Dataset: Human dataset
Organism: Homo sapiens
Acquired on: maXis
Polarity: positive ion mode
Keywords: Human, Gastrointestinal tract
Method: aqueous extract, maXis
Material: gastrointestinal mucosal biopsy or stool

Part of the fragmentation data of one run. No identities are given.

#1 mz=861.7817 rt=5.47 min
mz,intensity
104.0545,34
110.0728,75
120.0826,99
129.1047,98
136.0786,100
166.0901,60
185.0968,34
216.1040,36
237.1359,30
292.0847,43
305.1075,37
365.1993,36
465.1435,44
861.7797,80

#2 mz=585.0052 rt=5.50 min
mz,intensity
102.0705,25
131.0752,24
133.0872,81
144.0785,100
157.0873,19
166.0896,47
177.1142,46
188.1033,22
210.1100,32
232.1325,24
235.1082,19
242.1861,21
349.1761,21
467.1935,20

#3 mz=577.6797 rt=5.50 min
mz,intensity
102.0668,50
131.0696,24
133.0867,100
137.0672,25
144.0809,24
146.0991,25
155.0986,27
166.0913,75
174.0701,25
177.1138,66
188.0990,28
221.1416,39
223.1578,24
405.2018,23

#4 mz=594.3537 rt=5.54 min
mz,intensity
102.0676,61
110.0701,12
115.0782,14
120.0775,22
124.0801,63
130.0723,13
133.0862,100
134.0919,13
146.0932,36
166.0898,15
168.1108,15
177.1110,56
188.0994,14
248.1177,16

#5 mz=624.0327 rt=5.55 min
mz,intensity
289.9445,2
331.9535,3
393.9682,5
413.9785,3
415.9740,3
455.9873,3
457.9824,2
475.9929,4
477.9896,7
540.0054,16
541.0067,2
558.0154,6
622.0290,100
624.0350,2

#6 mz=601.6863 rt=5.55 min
mz,intensity
102.0676,36
124.0817,20
131.0714,25
133.0861,92
144.0772,67
146.0924,21
157.1319,34
166.0907,73
175.0987,35
177.1139,100
186.1192,27
393.2176,29
481.2620,19
569.3235,20

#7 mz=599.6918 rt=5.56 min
mz,intensity
97.0594,16
102.0659,40
120.0853,20
124.0818,31
129.1008,18
131.0614,15
133.0848,100
144.0744,14
146.0853,47
166.0901,15
177.1117,42
221.1312,20
221.1595,15
393.2121,17

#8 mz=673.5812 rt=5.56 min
mz,intensity
110.0710,35
120.0811,41
121.0848,18
129.1012,100
136.0757,41
159.0997,27
171.1100,21
183.1478,19
187.1088,20
209.1003,54
210.1027,20
231.1156,33
232.1270,20
280.1367,22

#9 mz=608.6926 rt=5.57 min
mz,intensity
102.0664,100
110.0705,24
111.0711,34
124.0831,55
133.0853,86
137.0778,27
144.0757,29
146.0961,53
155.0977,26
166.0889,29
177.1121,59
188.1052,40
304.9801,28
529.2281,24

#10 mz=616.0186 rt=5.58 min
mz,intensity
102.0669,38
110.0717,37
115.0793,30
120.0770,41
124.0802,34
133.0855,99
134.0842,32
144.0772,30
166.0552,29
166.0903,48
177.1140,100
188.0980,32
305.1513,28
339.2155,28

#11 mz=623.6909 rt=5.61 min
mz,intensity
289.9456,1
331.9537,2
351.9609,2
393.9712,4
413.9766,2
415.9726,2
455.9866,2
457.9795,1
475.9936,3
477.9903,6
540.0065,15
541.0101,3
558.0151,5
622.0280,100

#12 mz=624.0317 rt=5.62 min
mz,intensity
331.9538,2
351.9600,1
393.9707,5
413.9793,3
415.9726,2
455.9868,4
457.9839,1
475.9936,4
477.9909,7
540.0038,15
541.0068,2
558.0170,5
622.0291,100
624.0334,4

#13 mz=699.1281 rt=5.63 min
mz,intensity
110.0707,85
120.0792,100
128.1064,31
129.1016,69
136.0756,73
173.1266,29
185.1238,30
209.1027,54
223.1507,28
251.1534,29
261.1637,30
296.2003,35
298.1417,35
393.2205,42

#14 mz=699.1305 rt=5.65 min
mz,intensity
110.0699,100
120.0800,79
128.1062,30
136.0727,36
169.0963,31
173.1282,63
187.1435,26
201.1235,44
209.1020,48
223.1563,26
280.1390,37
365.2312,34
393.2258,52
506.3046,29

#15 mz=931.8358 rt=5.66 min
mz,intensity
104.0505,68
120.0805,67
129.1025,100
136.0739,70
157.0970,29
166.0846,35
169.0963,30
235.0583,28
237.1308,38
292.0802,34
305.1036,38
431.1336,42
465.1285,55
593.3231,35

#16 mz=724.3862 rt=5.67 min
mz,intensity
110.0693,32
120.0806,53
129.1022,100
136.0755,81
141.0679,29
143.1170,27
156.0907,29
159.0898,26
199.1071,41
223.1453,28
226.1525,26
295.1990,27
482.2595,28
542.2617,27

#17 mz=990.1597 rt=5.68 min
mz,intensity
110.0697,31
120.0776,23
129.0992,49
136.0735,38
171.1121,29
185.0939,30
199.1054,37
237.1204,33
284.1308,24
299.1717,25
318.1671,100
357.1804,21
471.2520,21
594.3160,23

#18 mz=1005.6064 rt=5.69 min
mz,intensity
120.0806,40
129.1022,100
136.0756,23
155.0798,19
171.1137,18
172.1142,26
200.1376,24
212.1022,23
217.1347,28
231.1053,26
237.1217,24
240.1371,21
266.1168,19
298.1523,20

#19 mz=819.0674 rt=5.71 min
mz,intensity
110.0696,60
120.0796,65
129.1019,21
136.0751,37
171.1136,49
181.1086,23
199.1055,42
221.1144,27
282.1413,25
300.1595,19
318.1690,100
319.1703,25
337.1930,21
365.1926,25

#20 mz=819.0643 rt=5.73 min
mz,intensity
110.0698,49
120.0805,71
129.1000,47
136.0750,46
171.1137,37
199.1083,37
209.1052,22
282.1492,34
300.1555,31
318.1662,100
319.1740,35
337.1975,35
365.1962,36
436.2318,25

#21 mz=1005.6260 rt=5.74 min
mz,intensity
120.0796,24
129.1021,68
132.1016,27
136.0732,28
143.1176,13
171.1097,16
189.1230,54
226.1571,12
237.1231,100
238.1272,13
245.1302,13
265.1195,33
266.1247,25
302.2054,16

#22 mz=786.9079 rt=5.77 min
mz,intensity
120.0826,35
129.1013,100
136.0753,55
166.0892,33
172.1147,27
199.1097,22
201.1254,20
215.1368,22
217.1364,60
244.0927,24
297.1227,24
349.1519,22
358.1679,21
618.2971,20

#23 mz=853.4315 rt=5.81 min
mz,intensity
120.0807,68
124.0835,38
129.1024,78
136.0762,100
159.0891,40
166.0824,39
171.1484,61
199.1057,42
212.1075,41
215.1401,53
223.1060,43
226.1198,36
227.1029,63
240.1408,47

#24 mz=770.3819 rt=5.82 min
mz,intensity
110.0731,30
120.0818,77
129.1019,100
136.0766,44
167.0789,60
183.0752,27
199.1089,27
215.0945,29
217.1304,28
237.1402,31
243.1288,34
270.1119,35
314.1635,27
411.2090,26

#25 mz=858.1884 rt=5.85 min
mz,intensity
103.0503,42
120.0798,67
129.1024,100
136.0741,63
143.1176,56
185.0899,57
185.1651,50
197.1276,38
200.1364,63
213.1591,46
214.1679,46
235.1425,49
312.2294,49
339.1695,38

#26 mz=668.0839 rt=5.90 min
mz,intensity
110.0683,20
120.0792,75
143.0792,21
159.0910,71
160.0936,16
166.0868,47
209.1013,18
212.1044,17
240.1325,15
253.1179,29
568.2781,17
602.0331,16
622.0289,100
623.0384,17

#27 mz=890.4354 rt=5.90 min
mz,intensity
104.0537,22
120.0813,68
129.1012,100
136.0756,22
155.0838,25
159.0921,31
166.0836,24
169.0937,23
185.0897,21
230.1476,22
233.1308,19
296.1523,20
315.1713,20
839.4264,19

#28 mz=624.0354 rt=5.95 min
mz,intensity
331.9539,3
351.9594,2
393.9698,4
413.9784,4
415.9722,3
455.9901,3
475.9919,3
477.9891,7
540.0049,16
541.0049,2
558.0148,6
559.0211,1
622.0295,100
624.0383,3

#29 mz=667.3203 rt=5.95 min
mz,intensity
110.0689,66
120.0798,96
129.1041,33
166.0603,36
166.0843,90
181.1089,63
207.1192,37
209.1038,82
210.1032,30
253.1171,59
280.1390,41
366.2126,31
466.2036,35
622.0295,100

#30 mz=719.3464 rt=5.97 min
mz,intensity
110.0710,51
120.0798,100
129.1021,46
136.0758,20
166.0867,45
175.0895,19
201.1204,23
209.1019,31
235.1081,25
237.1343,21
253.1165,67
261.1597,20
365.1908,28
622.3038,21

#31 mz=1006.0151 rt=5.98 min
mz,intensity
110.0681,31
120.0797,40
129.1008,100
130.0663,34
132.1015,31
189.1246,66
212.1131,25
217.1384,73
226.1201,25
237.1239,57
243.1363,25
265.1184,43
266.1266,37
302.2032,35

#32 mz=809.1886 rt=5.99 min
mz,intensity
110.0711,28
116.0687,25
120.0819,60
129.1017,77
136.0769,22
167.0829,23
172.1146,31
199.1077,26
217.1373,100
228.1019,24
233.1647,23
245.1321,95
650.3268,43
763.4079,24

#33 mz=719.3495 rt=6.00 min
mz,intensity
110.0692,52
120.0806,100
129.1013,79
136.0746,31
159.0921,25
166.0888,30
201.1223,32
207.1125,17
217.0865,20
237.1350,27
240.1386,17
253.1176,23
365.1930,18
622.3021,17

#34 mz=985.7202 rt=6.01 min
mz,intensity
101.0736,24
103.0557,26
110.0735,29
120.0790,35
129.1002,100
136.0746,75
159.0952,29
170.0635,24
195.0800,25
201.1230,30
217.1303,44
243.1323,29
262.1601,27
489.2686,24

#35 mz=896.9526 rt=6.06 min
mz,intensity
120.0809,100
129.0636,20
129.1013,66
130.0508,26
148.0609,32
171.1121,20
186.0867,24
199.1057,18
226.1541,22
240.1322,24
244.1359,25
302.1469,19
410.1678,26
707.3457,20

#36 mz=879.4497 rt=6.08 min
mz,intensity
110.0690,37
120.0803,26
129.1015,54
130.0642,32
159.0907,100
170.0571,28
205.0974,22
226.1150,28
227.1075,30
274.1198,22
298.1165,24
301.1547,32
302.1615,23
318.1783,44

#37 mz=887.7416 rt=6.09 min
mz,intensity
120.0795,80
129.1012,100
171.1480,33
197.1288,39
199.1758,54
201.0879,27
226.1530,33
227.1740,77
228.1228,27
326.2462,30
425.3160,30
578.3156,28
621.2969,35
729.4178,26

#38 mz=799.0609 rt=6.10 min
mz,intensity
102.0531,44
110.0705,35
120.0799,100
129.1026,99
136.0746,79
159.0871,31
166.0877,26
169.0976,26
186.1202,28
213.0936,35
224.1077,30
226.1150,33
240.1306,27
250.1252,40

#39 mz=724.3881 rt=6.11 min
mz,intensity
110.0700,30
120.0791,21
129.1045,13
138.0639,18
201.1259,12
223.1570,15
233.1593,14
262.1283,12
270.1459,12
280.1399,100
281.1425,13
322.1833,12
365.2206,12
393.2249,20

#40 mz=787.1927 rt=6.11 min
mz,intensity
120.0799,82
129.1012,100
130.1090,21
136.0748,44
141.0995,27
159.0907,34
166.0867,28
172.1136,27
207.1217,22
212.1012,34
217.0807,25
217.1372,41
223.1021,29
226.1136,21

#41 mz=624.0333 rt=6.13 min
mz,intensity
289.9441,2
331.9551,2
351.9571,2
393.9700,3
413.9777,3
415.9704,2
455.9879,3
475.9928,3
477.9884,6
540.0058,14
541.0084,2
558.0165,5
622.0292,100
624.0331,3

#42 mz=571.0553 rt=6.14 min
mz,intensity
104.0525,45
110.0700,63
129.1014,42
136.0733,21
140.0685,25
172.1146,67
203.1033,47
217.1371,100
231.0935,42
245.1306,26
266.1614,29
267.1586,20
310.1804,31
447.2404,53

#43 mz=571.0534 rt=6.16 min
mz,intensity
104.0521,39
110.0709,60
129.1019,42
172.1138,70
173.1214,22
203.1031,32
215.1369,22
217.1359,100
231.0999,36
245.1355,22
266.1622,48
273.1280,19
301.1335,19
310.1756,32

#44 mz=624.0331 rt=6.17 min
mz,intensity
269.9374,2
289.9420,2
331.9538,2
393.9698,5
413.9760,3
415.9714,2
455.9846,3
475.9920,4
477.9890,8
540.0058,16
541.0074,2
558.0168,5
622.0287,100
624.0339,4

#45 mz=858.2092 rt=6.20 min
mz,intensity
110.0700,65
120.0801,85
129.1004,100
136.0751,72
141.1003,37
159.0944,61
166.0876,68
197.1284,42
201.1205,37
213.0833,37
280.1394,51
312.1556,41
393.2297,48
465.1286,38

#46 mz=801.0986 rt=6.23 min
mz,intensity
120.0823,100
129.1015,87
136.0747,71
141.1001,42
159.0933,45
166.0873,51
167.0837,58
169.0970,37
184.1035,39
195.1086,51
201.0887,30
212.1065,39
241.0873,32
244.1255,31

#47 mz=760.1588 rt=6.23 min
mz,intensity
110.0718,62
120.0786,41
129.1012,100
136.0753,47
159.0879,39
166.0808,36
209.1004,30
217.1365,28
227.1094,28
284.1700,31
299.1794,28
445.2556,30
524.2644,28
546.7753,28

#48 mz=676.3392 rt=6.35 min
mz,intensity
104.0520,81
120.0816,34
129.1021,66
159.0888,24
188.0719,91
203.1202,29
205.0950,35
217.0856,49
245.0964,100
316.1631,24
344.1627,37
364.1519,40
532.2873,31
542.2308,34

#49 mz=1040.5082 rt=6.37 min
mz,intensity
120.0778,44
129.1016,100
136.0772,43
169.1045,26
183.1478,25
186.1218,28
201.1073,33
209.1021,28
229.1018,34
251.1316,25
271.1027,29
355.1182,25
554.2815,25
803.3871,26

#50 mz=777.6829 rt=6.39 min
mz,intensity
102.0544,28
110.0717,36
120.0798,100
129.1018,82
136.0753,30
141.1021,23
159.0925,45
170.1033,24
187.1432,23
201.1216,32
231.1725,28
240.1384,21
261.1575,21
293.1615,22

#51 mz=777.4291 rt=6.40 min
mz,intensity
102.0542,23
120.0793,99
129.1006,100
136.0743,27
159.0905,22
173.1229,21
186.1241,24
187.1091,37
201.0746,23
201.1234,33
213.0846,25
223.1617,24
226.1238,30
360.1485,26

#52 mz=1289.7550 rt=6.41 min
mz,intensity
120.0791,69
129.1018,100
136.0762,26
211.1474,32
215.1391,33
233.1655,56
235.1107,27
244.0945,32
261.1605,26
357.1758,34
390.2088,32
469.3110,48
570.3254,33
685.3947,27

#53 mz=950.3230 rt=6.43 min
mz,intensity
101.0687,20
110.0714,50
120.0800,100
129.1016,23
159.0907,39
191.1180,35
201.1059,28
217.0829,32
229.1004,39
230.1122,25
237.1264,19
272.1076,44
376.1685,39
418.1684,20

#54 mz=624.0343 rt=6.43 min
mz,intensity
289.9422,2
331.9540,2
351.9585,1
393.9718,4
413.9763,2
415.9713,2
455.9879,3
475.9933,4
477.9898,5
540.0063,13
541.0103,2
558.0176,4
622.0307,100
624.0351,2

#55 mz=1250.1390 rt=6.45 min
mz,intensity
110.0723,20
120.0787,21
138.0578,19
169.1001,26
185.0934,28
197.1680,19
198.1282,22
257.1157,20
299.1624,20
322.3055,19
350.1692,100
352.1726,21
376.1809,21
550.0061,18

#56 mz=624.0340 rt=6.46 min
mz,intensity
269.9372,2
331.9535,3
351.9601,2
393.9721,5
413.9747,3
415.9703,3
455.9874,4
475.9963,4
477.9890,7
540.0059,15
541.0076,3
558.0178,7
622.0289,100
624.0336,3

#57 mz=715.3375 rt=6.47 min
mz,intensity
110.0709,41
120.0798,68
129.1010,100
136.0766,38
141.0992,23
173.1258,24
185.0919,24
185.1683,25
197.1649,25
224.1554,23
227.0969,33
260.1414,23
267.1440,24
309.1497,22

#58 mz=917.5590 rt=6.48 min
mz,intensity
104.0566,27
110.0690,24
120.0801,33
129.1021,100
136.0774,38
159.0914,34
183.1135,19
187.1096,35
215.1042,22
215.1409,20
217.1369,30
244.0921,24
261.1569,18
326.1341,17

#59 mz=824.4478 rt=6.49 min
mz,intensity
110.0695,33
120.0817,49
129.1026,100
136.0756,27
159.0929,36
166.0892,27
171.1149,23
173.1306,20
200.1370,26
201.1199,21
207.0959,20
213.0861,36
219.1387,20
244.1256,22

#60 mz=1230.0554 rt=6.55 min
mz,intensity
110.0701,41
120.0807,100
129.1033,90
136.0746,85
189.1220,33
201.1207,31
249.1494,31
266.1605,36
284.1237,68
325.1926,31
397.2042,48
631.8309,32
684.8743,68
685.1149,30
